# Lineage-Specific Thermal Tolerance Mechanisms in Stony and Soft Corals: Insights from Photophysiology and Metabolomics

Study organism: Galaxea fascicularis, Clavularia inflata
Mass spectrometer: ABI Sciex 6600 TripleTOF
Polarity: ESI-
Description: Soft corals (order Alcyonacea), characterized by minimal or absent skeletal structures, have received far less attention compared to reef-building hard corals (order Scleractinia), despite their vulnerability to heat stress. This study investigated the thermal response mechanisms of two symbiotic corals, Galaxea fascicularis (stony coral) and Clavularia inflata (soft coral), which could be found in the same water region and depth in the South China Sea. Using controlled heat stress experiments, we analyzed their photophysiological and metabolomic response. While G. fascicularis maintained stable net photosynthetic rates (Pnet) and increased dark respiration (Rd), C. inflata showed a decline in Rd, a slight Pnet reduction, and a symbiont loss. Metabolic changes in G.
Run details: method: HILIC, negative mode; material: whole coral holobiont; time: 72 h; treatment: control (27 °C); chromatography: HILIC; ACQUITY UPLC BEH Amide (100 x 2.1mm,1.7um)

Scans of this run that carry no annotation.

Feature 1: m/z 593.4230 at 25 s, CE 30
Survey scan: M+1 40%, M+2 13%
**++++ [over 50%]** 593.4250
**+ [up to 5%]** 309.1529	337.1845	579.4123

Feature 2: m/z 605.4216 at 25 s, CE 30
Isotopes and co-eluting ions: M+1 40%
**++++ [over 50%]** 605.4240
**++ [5 to 20%]** 593.4273
**+ [up to 5%]** 323.1648

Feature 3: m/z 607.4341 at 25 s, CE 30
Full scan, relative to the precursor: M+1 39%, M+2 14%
**++++ [over 50%]** 607.4384
**+ [up to 5%]** 323.1674

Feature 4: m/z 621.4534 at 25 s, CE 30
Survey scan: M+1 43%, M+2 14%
**++++ [over 50%]** 621.4552
**+ [up to 5%]** 337.1817	607.4371

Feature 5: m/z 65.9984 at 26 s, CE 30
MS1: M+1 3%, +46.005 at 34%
**++++ [over 50%]** 65.9996

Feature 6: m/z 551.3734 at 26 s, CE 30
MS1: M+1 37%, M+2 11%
**++++ [over 50%]** 551.3770
**+ [up to 5%]** 295.1352

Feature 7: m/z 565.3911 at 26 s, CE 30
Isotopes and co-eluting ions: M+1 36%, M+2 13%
**++++ [over 50%]** 565.3932
**+ [up to 5%]** 309.1513

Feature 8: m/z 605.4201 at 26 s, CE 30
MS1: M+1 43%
**++++ [over 50%]** 605.4254
**+ [up to 5%]** 323.1678	565.3945

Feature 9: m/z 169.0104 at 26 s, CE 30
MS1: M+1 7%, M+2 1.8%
**++++ [over 50%]** 95.9774
**++ [5 to 20%]** 69.0348	97.0296

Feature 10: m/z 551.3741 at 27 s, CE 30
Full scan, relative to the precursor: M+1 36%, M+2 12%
**++++ [over 50%]** 551.3790
**+ [up to 5%]** 295.1351

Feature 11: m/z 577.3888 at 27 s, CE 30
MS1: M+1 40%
**++++ [over 50%]** 577.3940
**+ [up to 5%]** 295.1393	323.1655	551.3763

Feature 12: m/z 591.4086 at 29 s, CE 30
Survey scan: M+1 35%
**++++ [over 50%]** 591.4102
**+ [up to 5%]** 309.1488	589.5369

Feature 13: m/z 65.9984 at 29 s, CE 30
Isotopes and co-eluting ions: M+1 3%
**++++ [over 50%]** 65.9996

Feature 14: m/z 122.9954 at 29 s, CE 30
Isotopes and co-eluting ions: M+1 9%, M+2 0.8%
**++++ [over 50%]** 64.0049	122.9938
**+++ [20 to 50%]** 79.0077

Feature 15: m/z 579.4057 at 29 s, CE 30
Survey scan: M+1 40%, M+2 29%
**++++ [over 50%]** 579.4090
**+ [up to 5%]** 323.1689

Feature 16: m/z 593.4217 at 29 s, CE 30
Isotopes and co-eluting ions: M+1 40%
**++++ [over 50%]** 593.4235
**+ [up to 5%]** 309.1508	337.1824	579.4042	591.5389

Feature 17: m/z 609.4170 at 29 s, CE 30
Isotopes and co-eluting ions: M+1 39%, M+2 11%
**++++ [over 50%]** 609.4209
**+ [up to 5%]** 325.1457	593.4216

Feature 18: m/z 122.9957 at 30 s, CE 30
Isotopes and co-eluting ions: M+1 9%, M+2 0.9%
**++++ [over 50%]** 122.9945

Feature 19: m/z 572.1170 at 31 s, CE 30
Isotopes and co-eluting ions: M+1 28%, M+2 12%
**++++ [over 50%]** 80.9650	206.0117
**+++ [20 to 50%]** 159.9701
**++ [5 to 20%]** 96.0088

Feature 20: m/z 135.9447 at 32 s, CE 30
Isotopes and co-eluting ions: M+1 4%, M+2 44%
**++++ [over 50%]** 109.9425

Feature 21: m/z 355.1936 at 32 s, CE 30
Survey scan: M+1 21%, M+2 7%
**++++ [over 50%]** 355.1951
**+ [up to 5%]** 183.0107	341.1804

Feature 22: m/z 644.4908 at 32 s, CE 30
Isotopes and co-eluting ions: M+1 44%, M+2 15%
**++++ [over 50%]** 644.4916
**+ [up to 5%]** 388.2516

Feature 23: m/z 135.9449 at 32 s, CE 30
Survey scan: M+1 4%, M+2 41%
**++++ [over 50%]** 109.9437

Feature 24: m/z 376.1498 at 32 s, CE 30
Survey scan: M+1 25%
**++++ [over 50%]** 126.0596

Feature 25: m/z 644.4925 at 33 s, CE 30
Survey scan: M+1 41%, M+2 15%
**++++ [over 50%]** 644.4944
**+ [up to 5%]** 388.2515

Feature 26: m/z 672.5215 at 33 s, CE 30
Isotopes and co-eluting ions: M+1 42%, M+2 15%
**++++ [over 50%]** 672.5251
**++ [5 to 20%]** 644.4971
**+ [up to 5%]** 388.2507

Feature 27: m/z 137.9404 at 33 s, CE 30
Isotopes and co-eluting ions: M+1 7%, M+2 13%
**++++ [over 50%]** 111.9393

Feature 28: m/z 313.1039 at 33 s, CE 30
**++++ [over 50%]** 183.0116
**+++ [20 to 50%]** 184.0179
**++ [5 to 20%]** 74.9900	91.0212	124.0404	135.9425	137.9396	170.0047	197.0246

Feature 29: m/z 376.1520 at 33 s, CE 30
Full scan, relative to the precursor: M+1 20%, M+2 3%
**++++ [over 50%]** 126.0601

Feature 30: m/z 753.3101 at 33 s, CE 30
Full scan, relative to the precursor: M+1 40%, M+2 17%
**++++ [over 50%]** 126.0567	251.1041	376.1519

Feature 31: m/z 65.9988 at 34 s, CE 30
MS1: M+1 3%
**++++ [over 50%]** 65.9997

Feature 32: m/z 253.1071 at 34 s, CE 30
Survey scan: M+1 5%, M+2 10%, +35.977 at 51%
**++++ [over 50%]** 96.9582	107.0006	108.0081	122.9919	124.9922	151.9992	180.0309
**+++ [20 to 50%]** 65.9992	96.0090	124.0422

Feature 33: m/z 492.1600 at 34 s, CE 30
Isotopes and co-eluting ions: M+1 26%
**++++ [over 50%]** 250.0715
**+++ [20 to 50%]** 156.0646
**++ [5 to 20%]** 124.0405	124.9907	170.0436
**+ [up to 5%]** 221.0317

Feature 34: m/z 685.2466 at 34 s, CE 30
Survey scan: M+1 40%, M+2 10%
**++++ [over 50%]** 126.0561	251.1033
**+++ [20 to 50%]** 308.0884	376.1510

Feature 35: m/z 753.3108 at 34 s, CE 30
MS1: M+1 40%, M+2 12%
**++++ [over 50%]** 126.0565	251.1035	376.1511

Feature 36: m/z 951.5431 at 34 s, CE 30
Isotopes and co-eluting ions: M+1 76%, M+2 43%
**++++ [over 50%]** 951.5511
**+ [up to 5%]** 251.1043	376.1501	541.2075	891.5311

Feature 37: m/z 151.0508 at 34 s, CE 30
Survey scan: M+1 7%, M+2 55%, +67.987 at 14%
**++++ [over 50%]** 61.9909
**+++ [20 to 50%]** 50.0042	66.0046	77.0184	81.9566
**++ [5 to 20%]** 40.0108	40.0213	52.0200

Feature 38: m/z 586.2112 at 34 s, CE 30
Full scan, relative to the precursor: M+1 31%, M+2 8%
**++++ [over 50%]** 112.0401	126.0558
**+++ [20 to 50%]** 251.1033
**++ [5 to 20%]** 65.9988	122.9952	133.0051
**+ [up to 5%]** 376.1526

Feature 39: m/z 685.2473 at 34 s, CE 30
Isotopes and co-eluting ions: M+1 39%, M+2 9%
**++++ [over 50%]** 126.0562	251.1036
**+++ [20 to 50%]** 308.0886	376.1518

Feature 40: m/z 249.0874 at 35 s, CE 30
**++++ [over 50%]** 248.9785

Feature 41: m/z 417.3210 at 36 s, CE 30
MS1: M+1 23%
**++++ [over 50%]** 59.0145

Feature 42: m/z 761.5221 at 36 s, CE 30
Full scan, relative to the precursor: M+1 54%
**++++ [over 50%]** 734.5154	761.5269
**+++ [20 to 50%]** 303.2320

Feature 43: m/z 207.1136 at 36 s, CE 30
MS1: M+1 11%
**++++ [over 50%]** 65.9984	80.9651
**++ [5 to 20%]** 79.9557	81.9662	82.0650	133.0352
**+ [up to 5%]** 52.0224

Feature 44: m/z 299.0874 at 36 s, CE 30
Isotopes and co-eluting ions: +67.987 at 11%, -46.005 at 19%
**++++ [over 50%]** 41.9990	167.0355
**+++ [20 to 50%]** 99.0444	153.0177
**++ [5 to 20%]** 136.0025	137.0127	137.9969	168.0343	182.0490	223.0301

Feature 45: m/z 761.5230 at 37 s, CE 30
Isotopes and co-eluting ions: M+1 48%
**++++ [over 50%]** 734.5156	761.5259
**+++ [20 to 50%]** 303.2337

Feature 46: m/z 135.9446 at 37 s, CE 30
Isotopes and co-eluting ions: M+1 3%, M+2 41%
**++++ [over 50%]** 109.9424

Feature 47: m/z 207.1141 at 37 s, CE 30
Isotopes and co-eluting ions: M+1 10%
**++++ [over 50%]** 65.9999	80.9649
**++ [5 to 20%]** 79.9595	81.9690	82.0662	134.0431	143.0518

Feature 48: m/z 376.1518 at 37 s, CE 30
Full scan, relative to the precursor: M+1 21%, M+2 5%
**++++ [over 50%]** 126.0587

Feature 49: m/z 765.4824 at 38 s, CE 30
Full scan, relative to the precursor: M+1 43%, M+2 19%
**++++ [over 50%]** 765.4828

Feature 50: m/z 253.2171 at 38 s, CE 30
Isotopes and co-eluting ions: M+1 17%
**++++ [over 50%]** 253.2194
**+ [up to 5%]** 235.1998

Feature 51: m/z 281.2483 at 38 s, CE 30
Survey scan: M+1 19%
**++++ [over 50%]** 281.2479

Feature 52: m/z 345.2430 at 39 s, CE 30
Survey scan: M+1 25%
**++++ [over 50%]** 163.1485	345.2384
**+++ [20 to 50%]** 137.0966	197.1191	301.2518	327.2335
**++ [5 to 20%]** 59.0136	183.1038	209.1166	247.1754

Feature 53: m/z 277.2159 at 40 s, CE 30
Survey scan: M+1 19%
**++++ [over 50%]** 61.9896
**+++ [20 to 50%]** 59.0149	259.2066
**++ [5 to 20%]** 41.9978

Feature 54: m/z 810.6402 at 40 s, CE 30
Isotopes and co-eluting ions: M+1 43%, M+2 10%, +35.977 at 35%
**++++ [over 50%]** 810.6474
**++ [5 to 20%]** 750.5488
**+ [up to 5%]** 630.5775	648.5755	648.5988	708.5180	736.5120	748.5301	753.5601	778.5266

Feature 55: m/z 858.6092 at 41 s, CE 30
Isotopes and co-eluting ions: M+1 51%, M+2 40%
**++++ [over 50%]** 784.5720
**++ [5 to 20%]** 327.2322	778.5692
**+ [up to 5%]** 739.5115

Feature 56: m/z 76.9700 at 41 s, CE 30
**++++ [over 50%]** 59.9686
**+++ [20 to 50%]** 76.9717

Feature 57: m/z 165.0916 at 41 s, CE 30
**++++ [over 50%]** 149.0626	165.0897
**+++ [20 to 50%]** 149.0087	150.0667
**++ [5 to 20%]** 40.0198	41.9986	111.9346	121.0296
**+ [up to 5%]** 74.9906	110.0269

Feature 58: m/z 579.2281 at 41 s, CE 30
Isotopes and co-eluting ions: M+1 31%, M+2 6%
**++++ [over 50%]** 126.0559
**+++ [20 to 50%]** 251.1042
**++ [5 to 20%]** 376.1536

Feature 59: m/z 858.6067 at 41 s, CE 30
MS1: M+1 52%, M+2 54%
**++++ [over 50%]** 784.5763
**+++ [20 to 50%]** 858.6041
**++ [5 to 20%]** 327.2296	739.5184
**+ [up to 5%]** 780.5957

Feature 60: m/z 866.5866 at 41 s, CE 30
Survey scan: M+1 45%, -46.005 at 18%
**++++ [over 50%]** 792.5513
**++ [5 to 20%]** 745.4857	804.5640	866.5914
**+ [up to 5%]** 746.4890
